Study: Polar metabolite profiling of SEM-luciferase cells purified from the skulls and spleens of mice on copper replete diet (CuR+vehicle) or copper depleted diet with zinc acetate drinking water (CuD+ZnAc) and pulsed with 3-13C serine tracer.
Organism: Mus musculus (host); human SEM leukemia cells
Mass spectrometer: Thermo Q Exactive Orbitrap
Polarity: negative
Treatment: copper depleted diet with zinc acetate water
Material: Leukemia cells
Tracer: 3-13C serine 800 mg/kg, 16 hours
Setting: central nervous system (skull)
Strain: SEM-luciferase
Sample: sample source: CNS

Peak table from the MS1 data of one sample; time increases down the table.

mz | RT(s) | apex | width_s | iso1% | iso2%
259.023 | 596 | 8.3e5 | 22 | - | -
337.042 | 596 | 6.4e5 | 18 | - | -
261.110 | 596 | 5.1e5 | 8 | - | -
141.020 | 596 | 4.7e5 | 39 | - | -
407.084 | 596 | 4.6e5 | 36 | - | -
327.181 | 596 | 2.4e5 | 100 | - | -
492.944 | 598 | 2.2e6 | 14 | 18 | -
393.013 | 598 | 2.0e6 | 14 | - | -
395.029 | 598 | 1.3e6 | 13 | - | -
361.023 | 598 | 1.2e6 | 14 | - | -
270.987 | 598 | 6.6e5 | 23 | - | -
396.972 | 598 | 5.2e5 | 18 | - | -
394.032 | 598 | 5.0e5 | 10 | - | -
412.883 | 598 | 5.0e5 | 14 | - | -
260.993 | 598 | 2.9e5 | 38 | - | -
360.027 | 598 | 2.7e5 | 10 | - | -
277.033 | 598 | 2.6e5 | 9 | - | -
394.993 | 598 | 2.5e5 | 34 | - | -
392.052 | 598 | 2.4e5 | 9 | - | -
377.018 | 599 | 2.5e6 | 14 | 12 | -
177.004 | 599 | 9.4e5 | 16 | - | -
376.022 | 599 | 7.3e5 | 13 | - | -
276.988 | 599 | 3.3e5 | 67 | - | -
232.903 | 599 | 2.2e5 | 10 | - | -
367.041 | 599 | 1.9e5 | 7 | - | -
96.973 | 600 | 5.2e5 | 14 | - | -
392.017 | 601 | 4.4e5 | 13 | - | -
293.052 | 601 | 3.6e5 | 39 | - | -
336.063 | 601 | 3.1e5 | 13 | - | -
363.003 | 601 | 2.4e5 | 7 | - | -
161.046 | 602 | 1.1e6 | 20 | - | -
175.033 | 602 | 7.1e5 | 29 | - | -
318.016 | 602 | 5.5e5 | 10 | - | -
281.249 | 602 | 2.5e5 | 45 | - | -
204.999 | 602 | 2.1e5 | 7 | - | -
319.012 | 603 | 1.9e6 | 10 | 13 | -
133.019 | 603 | 7.8e5 | 14 | - | -
133.008 | 603 | 4.2e5 | 13 | - | -
222.063 | 603 | 3.4e5 | 17 | - | -
297.244 | 603 | 1.8e5 | 19 | - | -
